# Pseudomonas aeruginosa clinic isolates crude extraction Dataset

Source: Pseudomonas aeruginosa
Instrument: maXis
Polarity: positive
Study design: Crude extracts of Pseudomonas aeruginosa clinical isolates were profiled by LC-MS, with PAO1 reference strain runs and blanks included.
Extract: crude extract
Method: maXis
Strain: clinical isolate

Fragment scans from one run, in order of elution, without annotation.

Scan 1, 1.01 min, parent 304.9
mz 51.2 intens 10; mz 56.0 intens 9; mz 110.1 intens 10; mz 209.9 intens 37;
mz 212.9 intens 14; mz 221.3 intens 9; mz 224.9 intens 17; mz 227.9 intens 60;
mz 229.9 intens 12; mz 237.9 intens 69; mz 245.9 intens 67; mz 246.9 intens 14;
mz 255.9 intens 21; mz 260.9 intens 10; mz 261.9 intens 13; mz 263.9 intens 100;
mz 264.9 intens 20; mz 281.9 intens 27

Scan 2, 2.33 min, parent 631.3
mz 166.0 intens 11; mz 181.1 intens 4; mz 199.1 intens 13; mz 209.1 intens 4;
mz 240.1 intens 5; mz 245.1 intens 5; mz 263.1 intens 100; mz 264.1 intens 12;
mz 265.1 intens 7; mz 351.2 intens 5; mz 369.2 intens 7; mz 374.1 intens 12;
mz 392.1 intens 5; mz 466.2 intens 5; mz 567.3 intens 12; mz 613.2 intens 5;
mz 614.3 intens 4; mz 631.3 intens 50

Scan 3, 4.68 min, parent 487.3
mz 242.1 intens 22; mz 243.1 intens 6; mz 244.2 intens 100; mz 245.2 intens 28;
mz 246.2 intens 3; mz 264.6 intens 3; mz 332.9 intens 3; mz 350.9 intens 4;
mz 368.9 intens 3; mz 389.9 intens 3; mz 410.8 intens 5; mz 428.8 intens 8;
mz 429.8 intens 3; mz 447.9 intens 3

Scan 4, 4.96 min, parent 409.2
mz 156.1 intens 21; mz 237.1 intens 27; mz 255.1 intens 22; mz 270.1 intens 20;
mz 274.9 intens 30; mz 310.9 intens 30; mz 313.2 intens 20; mz 321.2 intens 71;
mz 322.2 intens 31; mz 332.9 intens 21; mz 334.9 intens 53; mz 339.2 intens 61;
mz 340.2 intens 21; mz 352.9 intens 30; mz 357.2 intens 42; mz 370.9 intens 26;
mz 386.9 intens 23; mz 409.2 intens 100

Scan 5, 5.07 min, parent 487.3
mz 73.3 intens 6; mz 244.2 intens 100; mz 245.2 intens 24; mz 246.2 intens 6;
mz 320.4 intens 6; mz 332.9 intens 7; mz 350.9 intens 9; mz 370.9 intens 6;
mz 374.8 intens 7; mz 392.8 intens 9; mz 393.8 intens 8; mz 394.8 intens 7;
mz 404.8 intens 7; mz 410.8 intens 12; mz 413.0 intens 7; mz 428.8 intens 25;
mz 446.9 intens 8; mz 447.8 intens 7

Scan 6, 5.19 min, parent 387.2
mz 147.1 intens 21; mz 175.0 intens 100; mz 176.0 intens 17; mz 223.1 intens 11;
mz 227.0 intens 28; mz 231.1 intens 18; mz 232.6 intens 11; mz 235.6 intens 11;
mz 251.8 intens 10; mz 265.0 intens 10; mz 275.1 intens 21; mz 317.9 intens 12;
mz 321.2 intens 12; mz 331.1 intens 50; mz 332.1 intens 15; mz 332.9 intens 11;
mz 350.9 intens 11; mz 350.9 intens 11

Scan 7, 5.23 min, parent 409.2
mz 80.3 intens 9; mz 178.0 intens 9; mz 183.1 intens 18; mz 223.9 intens 9;
mz 224.3 intens 9; mz 234.9 intens 8; mz 274.9 intens 8; mz 310.9 intens 14;
mz 314.2 intens 9; mz 314.8 intens 9; mz 321.2 intens 38; mz 322.2 intens 10;
mz 323.2 intens 13; mz 339.2 intens 56; mz 340.2 intens 24; mz 350.9 intens 14;
mz 357.2 intens 11; mz 409.2 intens 100

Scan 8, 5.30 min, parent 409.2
mz 99.8 intens 8; mz 172.9 intens 8; mz 214.9 intens 8; mz 217.6 intens 8;
mz 282.4 intens 7; mz 316.8 intens 17; mz 321.2 intens 29; mz 322.2 intens 15;
mz 334.8 intens 7; mz 339.2 intens 39; mz 340.2 intens 23; mz 341.2 intens 11;
mz 350.9 intens 9; mz 352.9 intens 8; mz 357.2 intens 11; mz 370.9 intens 19;
mz 380.1 intens 8; mz 409.2 intens 100

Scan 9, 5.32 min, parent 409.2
mz 129.0 intens 6; mz 162.2 intens 6; mz 223.9 intens 7; mz 247.1 intens 6;
mz 262.9 intens 7; mz 290.9 intens 7; mz 321.2 intens 29; mz 322.2 intens 8;
mz 332.9 intens 9; mz 334.8 intens 6; mz 339.2 intens 27; mz 340.2 intens 16;
mz 341.2 intens 9; mz 352.9 intens 13; mz 354.3 intens 6; mz 368.9 intens 11;
mz 370.9 intens 7; mz 409.2 intens 100

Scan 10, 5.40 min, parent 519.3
mz 258.2 intens 85; mz 259.2 intens 31; mz 260.2 intens 100; mz 261.2 intens 20

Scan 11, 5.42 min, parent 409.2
mz 187.1 intens 5; mz 213.6 intens 5; mz 233.9 intens 5; mz 293.2 intens 6;
mz 294.5 intens 5; mz 311.9 intens 5; mz 321.2 intens 19; mz 334.8 intens 7;
mz 339.2 intens 21; mz 340.2 intens 7; mz 352.9 intens 6; mz 357.2 intens 10;
mz 358.2 intens 8; mz 359.9 intens 5; mz 368.9 intens 5; mz 370.9 intens 7;
mz 386.2 intens 6; mz 409.2 intens 100

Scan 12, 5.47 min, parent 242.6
mz 45.4 intens 45; mz 73.3 intens 53; mz 107.5 intens 40; mz 118.9 intens 43;
mz 133.1 intens 44; mz 159.1 intens 100; mz 160.7 intens 45; mz 172.1 intens 61;
mz 201.1 intens 54; mz 207.1 intens 52; mz 213.0 intens 74; mz 223.1 intens 54;
mz 227.8 intens 49; mz 230.4 intens 54; mz 230.9 intens 56; mz 231.0 intens 84;
mz 237.0 intens 55; mz 242.9 intens 46

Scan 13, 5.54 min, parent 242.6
mz 45.2 intens 57; mz 65.9 intens 52; mz 81.3 intens 67; mz 107.9 intens 63;
mz 113.2 intens 55; mz 118.9 intens 54; mz 138.3 intens 56; mz 147.1 intens 100;
mz 151.0 intens 51; mz 159.1 intens 96; mz 172.1 intens 51; mz 185.9 intens 62;
mz 194.9 intens 72; mz 195.0 intens 59; mz 210.1 intens 55; mz 212.9 intens 84;
mz 213.0 intens 78; mz 237.0 intens 93

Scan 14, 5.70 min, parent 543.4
mz 270.2 intens 24; mz 271.2 intens 6; mz 272.2 intens 100; mz 273.2 intens 20

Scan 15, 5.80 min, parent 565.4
mz 115.9 intens 5; mz 171.1 intens 5; mz 189.0 intens 6; mz 200.4 intens 6;
mz 202.7 intens 6; mz 272.2 intens 11; mz 284.5 intens 5; mz 292.2 intens 18;
mz 294.2 intens 100; mz 295.2 intens 18; mz 296.2 intens 8; mz 298.2 intens 6;
mz 302.9 intens 5; mz 312.2 intens 7; mz 327.9 intens 7; mz 353.2 intens 5;
mz 410.8 intens 6; mz 456.8 intens 5

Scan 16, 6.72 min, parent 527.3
mz 55.2 intens 12; mz 111.7 intens 10; mz 187.1 intens 10; mz 211.1 intens 55;
mz 229.1 intens 11; mz 241.3 intens 11; mz 263.1 intens 10; mz 288.9 intens 11;
mz 323.3 intens 11; mz 357.2 intens 74; mz 358.2 intens 10; mz 381.3 intens 49;
mz 382.3 intens 17; mz 405.2 intens 10; mz 429.7 intens 10; mz 444.8 intens 11;
mz 495.3 intens 10; mz 527.3 intens 100

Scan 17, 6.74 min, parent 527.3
mz 114.0 intens 12; mz 114.6 intens 12; mz 191.7 intens 14; mz 211.1 intens 41;
mz 262.9 intens 14; mz 273.4 intens 20; mz 284.4 intens 13; mz 309.9 intens 13;
mz 341.2 intens 17; mz 357.2 intens 72; mz 381.3 intens 43; mz 382.2 intens 29;
mz 419.3 intens 14; mz 430.1 intens 14; mz 433.3 intens 12; mz 483.3 intens 13;
mz 492.8 intens 13; mz 527.3 intens 100

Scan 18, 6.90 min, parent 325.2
mz 140.9 intens 30; mz 142.8 intens 31; mz 159.1 intens 45; mz 172.1 intens 50;
mz 173.1 intens 30; mz 184.2 intens 34; mz 185.1 intens 35; mz 186.2 intens 100;
mz 187.2 intens 32; mz 212.3 intens 33; mz 215.7 intens 34; mz 234.9 intens 30;
mz 247.9 intens 29; mz 250.9 intens 31; mz 283.1 intens 36; mz 290.9 intens 32;
mz 320.9 intens 32; mz 325.2 intens 30

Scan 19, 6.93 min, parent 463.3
mz 55.3 intens 7; mz 112.5 intens 7; mz 191.1 intens 8; mz 199.1 intens 7;
mz 211.1 intens 7; mz 217.1 intens 7; mz 271.0 intens 7; mz 283.9 intens 7;
mz 317.7 intens 7; mz 318.9 intens 7; mz 320.9 intens 7; mz 364.6 intens 8;
mz 372.5 intens 7; mz 374.8 intens 7; mz 379.0 intens 7; mz 401.2 intens 8;
mz 412.2 intens 7; mz 463.3 intens 100

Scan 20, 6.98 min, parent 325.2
mz 91.4 intens 34; mz 151.0 intens 28; mz 157.5 intens 27; mz 159.1 intens 38;
mz 160.1 intens 41; mz 172.1 intens 46; mz 184.1 intens 83; mz 185.1 intens 100;
mz 185.8 intens 28; mz 186.1 intens 36; mz 199.1 intens 27; mz 200.1 intens 39;
mz 212.1 intens 27; mz 223.0 intens 33; mz 256.2 intens 30; mz 273.9 intens 30;
mz 279.9 intens 29; mz 280.4 intens 27

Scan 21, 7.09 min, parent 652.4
mz 55.9 intens 4; mz 79.9 intens 4; mz 135.1 intens 4; mz 153.1 intens 5;
mz 199.1 intens 17; mz 217.1 intens 7; mz 239.2 intens 5; mz 255.2 intens 12;
mz 256.2 intens 5; mz 282.3 intens 7; mz 313.3 intens 7; mz 365.8 intens 4;
mz 466.6 intens 4; mz 467.4 intens 5; mz 511.3 intens 6; mz 511.4 intens 100;
mz 512.4 intens 42; mz 513.4 intens 9

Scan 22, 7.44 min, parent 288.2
mz 87.7 intens 5; mz 114.8 intens 5; mz 140.2 intens 5; mz 141.9 intens 4;
mz 146.1 intens 9; mz 148.1 intens 8; mz 153.1 intens 5; mz 175.1 intens 42;
mz 176.1 intens 13; mz 186.0 intens 32; mz 187.1 intens 8; mz 188.1 intens 18;
mz 189.1 intens 10; mz 202.1 intens 6; mz 209.2 intens 5; mz 216.9 intens 8;
mz 286.2 intens 14; mz 288.2 intens 100

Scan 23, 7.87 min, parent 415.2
mz 122.8 intens 16; mz 137.0 intens 25; mz 177.0 intens 16; mz 189.6 intens 17;
mz 204.1 intens 17; mz 259.9 intens 18; mz 295.2 intens 90; mz 296.2 intens 51;
mz 302.9 intens 17; mz 313.2 intens 44; mz 314.2 intens 25; mz 315.2 intens 20;
mz 329.5 intens 17; mz 331.2 intens 100; mz 332.2 intens 21; mz 339.2 intens 26;
mz 401.3 intens 16; mz 413.3 intens 23

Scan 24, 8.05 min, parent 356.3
mz 64.3 intens 11; mz 96.1 intens 12; mz 98.5 intens 11; mz 159.1 intens 11;
mz 172.1 intens 13; mz 222.9 intens 16; mz 226.2 intens 10; mz 227.1 intens 11;
mz 229.2 intens 11; mz 231.9 intens 12; mz 240.9 intens 15; mz 250.6 intens 13;
mz 261.9 intens 11; mz 296.9 intens 11; mz 306.9 intens 11; mz 319.9 intens 11;
mz 341.2 intens 10; mz 356.3 intens 100

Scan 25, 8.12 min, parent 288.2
mz 77.2 intens 8; mz 99.8 intens 9; mz 125.3 intens 9; mz 134.0 intens 8;
mz 146.1 intens 9; mz 150.2 intens 10; mz 175.1 intens 57; mz 176.1 intens 18;
mz 183.1 intens 21; mz 186.0 intens 65; mz 186.9 intens 9; mz 187.1 intens 14;
mz 188.1 intens 25; mz 189.1 intens 8; mz 214.2 intens 8; mz 215.5 intens 8;
mz 286.2 intens 30; mz 288.2 intens 100

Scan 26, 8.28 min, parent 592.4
mz 70.3 intens 6; mz 95.1 intens 6; mz 295.2 intens 100; mz 295.7 intens 6;
mz 296.2 intens 25; mz 298.3 intens 6; mz 313.2 intens 76; mz 314.2 intens 16;
mz 322.2 intens 8; mz 331.2 intens 74; mz 332.2 intens 16; mz 333.2 intens 7;
mz 347.2 intens 6; mz 349.2 intens 11; mz 441.8 intens 5; mz 553.5 intens 7;
mz 573.5 intens 7; mz 592.5 intens 9

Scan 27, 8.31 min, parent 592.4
mz 58.6 intens 7; mz 214.5 intens 7; mz 223.2 intens 7; mz 274.1 intens 7;
mz 291.3 intens 7; mz 295.2 intens 85; mz 296.2 intens 24; mz 297.2 intens 17;
mz 313.2 intens 100; mz 314.2 intens 34; mz 331.2 intens 83; mz 332.2 intens 16;
mz 349.2 intens 8; mz 501.4 intens 7; mz 523.3 intens 7; mz 589.3 intens 10;
mz 589.5 intens 7; mz 592.5 intens 7

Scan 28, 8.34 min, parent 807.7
mz 222.6 intens 15; mz 245.8 intens 13; mz 295.2 intens 36; mz 296.2 intens 20;
mz 313.2 intens 100; mz 314.2 intens 17; mz 331.2 intens 65; mz 332.2 intens 20;
mz 381.3 intens 20; mz 408.2 intens 14; mz 432.8 intens 15; mz 452.3 intens 24;
mz 529.3 intens 14; mz 551.4 intens 50; mz 552.4 intens 20; mz 553.1 intens 24;
mz 569.4 intens 25; mz 807.4 intens 30

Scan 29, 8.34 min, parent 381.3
mz 96.0 intens 13; mz 103.0 intens 13; mz 112.0 intens 24; mz 131.0 intens 16;
mz 206.1 intens 13; mz 223.0 intens 19; mz 247.7 intens 14; mz 295.2 intens 100;
mz 296.2 intens 19; mz 313.2 intens 98; mz 314.2 intens 30; mz 331.2 intens 61;
mz 332.2 intens 17; mz 334.2 intens 14; mz 349.2 intens 25; mz 353.2 intens 15;
mz 360.2 intens 14; mz 381.4 intens 19

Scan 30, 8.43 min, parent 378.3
mz 51.7 intens 38; mz 106.4 intens 33; mz 112.0 intens 89; mz 185.0 intens 43;
mz 196.5 intens 28; mz 213.0 intens 35; mz 223.0 intens 37; mz 245.1 intens 100;
mz 245.7 intens 46; mz 268.3 intens 29; mz 283.1 intens 31; mz 285.3 intens 38;
mz 286.2 intens 36; mz 321.2 intens 42; mz 339.2 intens 39; mz 341.2 intens 52;
mz 342.2 intens 28; mz 359.2 intens 30

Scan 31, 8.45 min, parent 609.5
mz 165.0 intens 15; mz 195.1 intens 16; mz 213.1 intens 16; mz 247.1 intens 15;
mz 250.2 intens 83; mz 305.1 intens 18; mz 305.1 intens 16; mz 322.7 intens 15;
mz 327.2 intens 100; mz 328.2 intens 23; mz 337.2 intens 17; mz 337.3 intens 15;
mz 381.3 intens 24; mz 381.3 intens 26; mz 398.3 intens 18; mz 404.0 intens 21;
mz 408.2 intens 19; mz 527.2 intens 17

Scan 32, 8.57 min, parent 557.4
mz 198.0 intens 4; mz 344.1 intens 4; mz 354.2 intens 4; mz 378.3 intens 100;
mz 378.8 intens 55; mz 379.3 intens 17; mz 380.3 intens 5; mz 380.8 intens 5;
mz 387.8 intens 5; mz 398.8 intens 5; mz 399.8 intens 4; mz 423.2 intens 5;
mz 467.2 intens 6; mz 469.2 intens 6; mz 553.8 intens 5; mz 557.2 intens 4;
mz 557.3 intens 8; mz 557.3 intens 6

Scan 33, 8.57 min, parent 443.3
mz 113.0 intens 14; mz 123.1 intens 10; mz 129.1 intens 9; mz 137.0 intens 9;
mz 205.4 intens 10; mz 216.1 intens 9; mz 281.1 intens 9; mz 301.9 intens 8;
mz 313.2 intens 9; mz 319.4 intens 9; mz 323.2 intens 58; mz 324.2 intens 11;
mz 341.2 intens 100; mz 342.2 intens 34; mz 345.1 intens 9; mz 359.2 intens 51;
mz 360.2 intens 17; mz 441.4 intens 9

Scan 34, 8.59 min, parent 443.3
mz 83.1 intens 13; mz 131.0 intens 13; mz 150.7 intens 13; mz 179.0 intens 12;
mz 201.5 intens 12; mz 213.7 intens 14; mz 214.1 intens 13; mz 240.9 intens 15;
mz 245.1 intens 14; mz 292.6 intens 16; mz 323.2 intens 50; mz 324.2 intens 16;
mz 325.2 intens 14; mz 341.2 intens 94; mz 342.2 intens 24; mz 359.2 intens 100;
mz 360.2 intens 25; mz 399.2 intens 13

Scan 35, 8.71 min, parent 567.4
mz 108.4 intens 15; mz 184.9 intens 20; mz 202.3 intens 14; mz 226.9 intens 15;
mz 277.2 intens 100; mz 278.2 intens 25; mz 279.2 intens 64; mz 308.5 intens 15;
mz 321.4 intens 16; mz 327.2 intens 81; mz 328.2 intens 20; mz 329.2 intens 45;
mz 367.7 intens 16; mz 384.8 intens 15; mz 424.8 intens 15; mz 523.3 intens 17;
mz 564.5 intens 16; mz 565.4 intens 22

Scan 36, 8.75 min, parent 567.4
mz 159.0 intens 4; mz 160.4 intens 3; mz 208.0 intens 4; mz 226.9 intens 6;
mz 244.2 intens 5; mz 263.1 intens 3; mz 268.1 intens 3; mz 277.2 intens 100;
mz 278.2 intens 17; mz 279.2 intens 9; mz 313.2 intens 5; mz 326.1 intens 4;
mz 327.2 intens 53; mz 328.2 intens 6; mz 329.2 intens 8; mz 390.8 intens 4;
mz 408.8 intens 5; mz 567.4 intens 7

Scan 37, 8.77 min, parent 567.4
mz 111.4 intens 5; mz 159.0 intens 5; mz 221.7 intens 5; mz 226.9 intens 9;
mz 239.0 intens 5; mz 255.5 intens 5; mz 276.7 intens 5; mz 277.2 intens 100;
mz 278.2 intens 23; mz 279.2 intens 27; mz 297.2 intens 5; mz 313.2 intens 9;
mz 314.4 intens 5; mz 322.9 intens 6; mz 327.2 intens 81; mz 328.2 intens 16;
mz 329.2 intens 27; mz 567.4 intens 5

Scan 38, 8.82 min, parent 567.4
mz 94.3 intens 4; mz 117.5 intens 4; mz 177.1 intens 4; mz 188.7 intens 5;
mz 226.9 intens 9; mz 265.9 intens 4; mz 277.2 intens 100; mz 278.2 intens 18;
mz 279.2 intens 4; mz 279.2 intens 6; mz 286.2 intens 6; mz 291.5 intens 4;
mz 302.0 intens 5; mz 327.2 intens 40; mz 328.2 intens 15; mz 329.2 intens 9;
mz 376.2 intens 4; mz 567.4 intens 13

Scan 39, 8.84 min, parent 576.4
mz 167.1 intens 10; mz 178.1 intens 10; mz 188.6 intens 10; mz 210.1 intens 10;
mz 232.1 intens 11; mz 236.0 intens 10; mz 263.5 intens 9; mz 279.3 intens 9;
mz 282.8 intens 8; mz 372.1 intens 10; mz 373.9 intens 10; mz 392.9 intens 10;
mz 394.9 intens 8; mz 414.8 intens 9; mz 463.8 intens 10; mz 486.8 intens 9;
mz 561.8 intens 8; mz 576.4 intens 100

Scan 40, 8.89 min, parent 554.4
mz 84.7 intens 8; mz 99.8 intens 7; mz 119.1 intens 6; mz 210.6 intens 7;
mz 226.9 intens 7; mz 254.6 intens 8; mz 274.2 intens 6; mz 314.3 intens 6;
mz 421.2 intens 7; mz 485.5 intens 6; mz 522.8 intens 6; mz 531.3 intens 6;
mz 549.3 intens 6; mz 551.4 intens 83; mz 552.4 intens 45; mz 554.2 intens 7;
mz 554.3 intens 7; mz 554.4 intens 100

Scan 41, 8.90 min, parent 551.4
mz 58.0 intens 5; mz 164.3 intens 5; mz 170.6 intens 5; mz 177.1 intens 4;
mz 181.1 intens 5; mz 201.9 intens 5; mz 239.1 intens 13; mz 240.1 intens 7;
mz 247.1 intens 4; mz 270.0 intens 5; mz 295.1 intens 18; mz 313.3 intens 11;
mz 329.2 intens 4; mz 339.2 intens 5; mz 399.2 intens 5; mz 416.8 intens 4;
mz 420.8 intens 5; mz 551.4 intens 100

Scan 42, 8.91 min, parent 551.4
mz 120.0 intens 5; mz 186.6 intens 5; mz 211.1 intens 5; mz 239.1 intens 5;
mz 239.1 intens 18; mz 262.9 intens 4; mz 273.2 intens 4; mz 275.1 intens 4;
mz 295.1 intens 6; mz 297.1 intens 5; mz 313.3 intens 7; mz 314.3 intens 7;
mz 389.8 intens 5; mz 396.9 intens 4; mz 405.2 intens 4; mz 468.2 intens 4;
mz 510.3 intens 5; mz 551.4 intens 100

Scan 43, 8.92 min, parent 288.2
mz 89.2 intens 11; mz 106.9 intens 11; mz 111.5 intens 10; mz 147.1 intens 17;
mz 147.3 intens 10; mz 150.2 intens 12; mz 158.1 intens 10; mz 158.5 intens 12;
mz 174.0 intens 11; mz 175.1 intens 100; mz 176.1 intens 17; mz 186.1 intens 37;
mz 187.1 intens 14; mz 188.1 intens 13; mz 228.1 intens 10; mz 259.0 intens 10;
mz 286.2 intens 13; mz 288.2 intens 80

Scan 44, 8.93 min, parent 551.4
mz 177.1 intens 3; mz 190.2 intens 4; mz 215.2 intens 3; mz 239.1 intens 5;
mz 269.2 intens 3; mz 295.1 intens 6; mz 324.1 intens 3; mz 336.2 intens 3;
mz 353.7 intens 3; mz 391.4 intens 3; mz 391.9 intens 4; mz 402.2 intens 3;
mz 466.7 intens 3; mz 548.9 intens 3; mz 549.3 intens 3; mz 551.0 intens 3;
mz 551.4 intens 100; mz 551.4 intens 3

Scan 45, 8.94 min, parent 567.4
mz 141.8 intens 13; mz 159.0 intens 24; mz 203.4 intens 12; mz 226.9 intens 17;
mz 257.4 intens 15; mz 272.2 intens 14; mz 277.2 intens 100; mz 278.2 intens 16;
mz 279.2 intens 40; mz 291.1 intens 14; mz 316.1 intens 12; mz 327.1 intens 62;
mz 329.2 intens 20; mz 329.2 intens 14; mz 472.8 intens 14; mz 484.8 intens 12;
mz 567.3 intens 21; mz 567.4 intens 14

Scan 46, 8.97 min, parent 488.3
mz 115.1 intens 6; mz 133.1 intens 6; mz 245.1 intens 6; mz 282.7 intens 5;
mz 286.3 intens 6; mz 305.7 intens 6; mz 322.3 intens 6; mz 323.2 intens 8;
mz 331.3 intens 10; mz 332.3 intens 6; mz 342.2 intens 7; mz 348.2 intens 6;
mz 354.3 intens 6; mz 359.2 intens 11; mz 483.4 intens 6; mz 485.3 intens 6;
mz 485.4 intens 9; mz 488.3 intens 100

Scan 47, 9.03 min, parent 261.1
mz 56.7 intens 5; mz 79.4 intens 5; mz 125.5 intens 5; mz 132.9 intens 5;
mz 140.9 intens 5; mz 143.8 intens 6; mz 146.1 intens 5; mz 154.4 intens 5;
mz 155.5 intens 5; mz 156.5 intens 5; mz 175.1 intens 100; mz 176.1 intens 13;
mz 177.1 intens 5; mz 188.1 intens 10; mz 190.1 intens 5; mz 249.1 intens 6;
mz 261.1 intens 9; mz 261.2 intens 16

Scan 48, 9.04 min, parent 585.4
mz 102.1 intens 13; mz 159.0 intens 12; mz 213.3 intens 13; mz 266.4 intens 12;
mz 295.2 intens 12; mz 317.2 intens 13; mz 333.6 intens 12; mz 347.6 intens 13;
mz 408.8 intens 13; mz 424.8 intens 11; mz 429.2 intens 15; mz 438.8 intens 15;
mz 541.1 intens 11; mz 541.2 intens 12; mz 543.3 intens 11; mz 582.4 intens 11;
mz 583.3 intens 100; mz 585.4 intens 68

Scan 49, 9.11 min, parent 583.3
mz 143.0 intens 6; mz 221.8 intens 6; mz 223.2 intens 6; mz 240.9 intens 6;
mz 279.1 intens 6; mz 300.9 intens 6; mz 308.9 intens 6; mz 329.2 intens 7;
mz 361.1 intens 5; mz 390.8 intens 6; mz 398.2 intens 8; mz 398.9 intens 9;
mz 400.8 intens 7; mz 424.8 intens 6; mz 559.8 intens 6; mz 577.1 intens 6;
mz 581.5 intens 5; mz 583.3 intens 100

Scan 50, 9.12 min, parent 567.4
mz 145.0 intens 8; mz 159.0 intens 6; mz 174.0 intens 4; mz 193.4 intens 4;
mz 226.9 intens 20; mz 260.2 intens 5; mz 270.2 intens 5; mz 277.2 intens 100;
mz 278.2 intens 11; mz 279.2 intens 16; mz 280.2 intens 5; mz 313.2 intens 12;
mz 314.2 intens 6; mz 327.2 intens 27; mz 328.2 intens 10; mz 329.2 intens 11;
mz 385.2 intens 6; mz 567.4 intens 6

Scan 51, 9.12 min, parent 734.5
mz 73.0 intens 10; mz 78.2 intens 9; mz 95.1 intens 9; mz 184.0 intens 9;
mz 184.1 intens 20; mz 226.9 intens 15; mz 245.2 intens 9; mz 319.3 intens 15;
mz 340.7 intens 9; mz 467.4 intens 12; mz 509.4 intens 18; mz 556.7 intens 9;
mz 575.5 intens 100; mz 576.5 intens 32; mz 577.5 intens 14; mz 590.4 intens 12;
mz 623.3 intens 9; mz 732.7 intens 9

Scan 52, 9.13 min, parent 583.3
mz 96.6 intens 8; mz 118.1 intens 9; mz 208.0 intens 8; mz 256.3 intens 8;
mz 270.0 intens 10; mz 308.9 intens 9; mz 378.8 intens 9; mz 412.8 intens 9;
mz 435.3 intens 11; mz 442.2 intens 9; mz 520.3 intens 10; mz 541.4 intens 8;
mz 556.1 intens 10; mz 559.0 intens 9; mz 568.0 intens 8; mz 580.6 intens 8;
mz 581.4 intens 10; mz 583.3 intens 100

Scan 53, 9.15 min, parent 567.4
mz 110.1 intens 19; mz 159.0 intens 29; mz 226.9 intens 71; mz 244.2 intens 25;
mz 250.2 intens 17; mz 260.2 intens 42; mz 277.2 intens 100; mz 278.2 intens 28;
mz 279.2 intens 46; mz 300.9 intens 29; mz 327.2 intens 49; mz 344.2 intens 17;
mz 362.8 intens 17; mz 421.8 intens 18; mz 437.9 intens 20; mz 497.3 intens 17;
mz 564.5 intens 18; mz 567.3 intens 45

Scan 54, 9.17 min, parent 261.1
mz 92.7 intens 9; mz 113.3 intens 11; mz 117.1 intens 10; mz 146.1 intens 19;
mz 146.3 intens 9; mz 158.4 intens 9; mz 163.4 intens 9; mz 172.5 intens 9;
mz 175.1 intens 100; mz 176.1 intens 32; mz 187.1 intens 11; mz 188.1 intens 14;
mz 189.1 intens 12; mz 191.1 intens 9; mz 200.1 intens 9; mz 211.6 intens 11;
mz 236.1 intens 9; mz 246.1 intens 10

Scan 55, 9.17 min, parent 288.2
mz 63.6 intens 9; mz 71.7 intens 9; mz 90.3 intens 9; mz 96.1 intens 9;
mz 141.9 intens 9; mz 146.0 intens 9; mz 147.1 intens 16; mz 159.1 intens 9;
mz 175.1 intens 66; mz 185.6 intens 10; mz 186.1 intens 47; mz 186.4 intens 9;
mz 187.0 intens 13; mz 188.1 intens 17; mz 202.1 intens 13; mz 203.1 intens 9;
mz 286.2 intens 29; mz 288.2 intens 100

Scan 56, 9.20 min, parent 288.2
mz 47.7 intens 9; mz 51.5 intens 9; mz 74.8 intens 10; mz 95.2 intens 10;
mz 105.0 intens 10; mz 116.7 intens 12; mz 147.1 intens 11; mz 152.1 intens 9;
mz 175.1 intens 36; mz 176.1 intens 23; mz 186.1 intens 56; mz 188.1 intens 21;
mz 190.5 intens 9; mz 200.1 intens 10; mz 201.2 intens 10; mz 266.9 intens 9;
mz 286.2 intens 20; mz 288.2 intens 100

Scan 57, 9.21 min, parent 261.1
mz 52.3 intens 9; mz 64.9 intens 10; mz 92.1 intens 8; mz 127.0 intens 9;
mz 128.5 intens 8; mz 130.1 intens 14; mz 135.8 intens 11; mz 146.1 intens 15;
mz 147.1 intens 19; mz 175.1 intens 100; mz 175.5 intens 9; mz 176.1 intens 21;
mz 188.1 intens 24; mz 189.1 intens 12; mz 214.1 intens 9; mz 245.1 intens 11;
mz 261.1 intens 9; mz 261.2 intens 45

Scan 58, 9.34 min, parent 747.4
mz 149.1 intens 4; mz 226.9 intens 4; mz 230.1 intens 4; mz 252.1 intens 4;
mz 293.3 intens 5; mz 413.2 intens 5; mz 461.0 intens 6; mz 556.8 intens 4;
mz 571.8 intens 5; mz 573.5 intens 4; mz 577.5 intens 6; mz 579.8 intens 4;
mz 583.8 intens 4; mz 591.0 intens 5; mz 612.7 intens 5; mz 634.8 intens 4;
mz 708.5 intens 4; mz 747.4 intens 100

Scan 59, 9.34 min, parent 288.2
mz 86.6 intens 10; mz 91.3 intens 9; mz 103.7 intens 9; mz 113.1 intens 10;
mz 120.1 intens 10; mz 124.5 intens 11; mz 159.5 intens 10; mz 175.1 intens 36;
mz 176.1 intens 18; mz 186.1 intens 41; mz 188.1 intens 17; mz 201.1 intens 13;
mz 202.1 intens 9; mz 217.1 intens 10; mz 230.1 intens 9; mz 276.6 intens 11;
mz 286.2 intens 13; mz 288.2 intens 100

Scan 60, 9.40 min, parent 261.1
mz 70.8 intens 9; mz 72.3 intens 9; mz 78.7 intens 11; mz 81.8 intens 10;
mz 132.0 intens 10; mz 133.1 intens 10; mz 146.1 intens 10; mz 147.1 intens 32;
mz 155.1 intens 9; mz 159.1 intens 9; mz 159.2 intens 9; mz 175.1 intens 100;
mz 176.1 intens 25; mz 188.1 intens 26; mz 248.1 intens 12; mz 249.2 intens 9;
mz 261.1 intens 13; mz 261.2 intens 20
